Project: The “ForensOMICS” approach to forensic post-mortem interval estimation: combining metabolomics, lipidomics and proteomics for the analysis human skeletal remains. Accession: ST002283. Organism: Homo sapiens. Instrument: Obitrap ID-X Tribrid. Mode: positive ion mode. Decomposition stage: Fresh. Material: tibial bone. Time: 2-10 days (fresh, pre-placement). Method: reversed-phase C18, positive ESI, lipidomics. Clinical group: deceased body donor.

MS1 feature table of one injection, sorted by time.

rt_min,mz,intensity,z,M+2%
1.81,430.2837,7.6e5,-,-
1.81,861.6702,7.4e5,-,-
1.81,844.5864,6.7e5,-,-
1.81,375.1793,6.6e5,-,-
1.81,636.4464,6.6e5,-,-
1.81,797.4979,6.4e5,-,-
1.82,543.3407,2.0e6,-,-
1.82,1112.6727,1.2e6,1,-
1.83,565.3535,2.3e6,2,-
1.84,521.3276,1.4e6,-,-
1.85,543.8423,1.5e6,-,-
1.85,588.3711,8.5e5,-,-
1.89,1024.6203,1.5e6,-,-
1.89,519.0429,7.4e5,-,-
1.90,936.5677,3.2e6,1,18
1.90,835.5859,2.9e6,-,-
1.90,822.5771,2.5e6,1,-
1.90,980.5941,2.1e6,1,20
1.90,880.6182,1.9e6,1,-
1.90,416.2504,1.4e6,1,-
1.90,499.3150,1.3e6,2,-
1.90,844.0849,1.3e6,-,-
1.90,661.4114,1.3e6,2,-
1.90,866.6028,1.3e6,1,-
1.90,992.7451,1.2e6,-,-
1.90,1036.7715,1.2e6,-,-
1.90,521.8291,1.2e6,2,-
1.90,639.3981,1.1e6,1,-
1.90,683.4244,1.1e6,2,-
1.90,444.2817,1.0e6,-,-
1.90,837.5959,1.0e6,-,-
1.90,749.0381,9.4e5,-,-
1.90,471.3409,9.4e5,2,-
1.90,665.4202,9.0e5,-,-
1.90,923.6383,9.0e5,2,-
1.90,659.5136,8.8e5,-,-
1.90,493.3542,8.8e5,2,-
1.90,449.3280,8.8e5,2,-
1.90,409.2571,8.5e5,-,-
1.90,442.3198,8.3e5,2,-
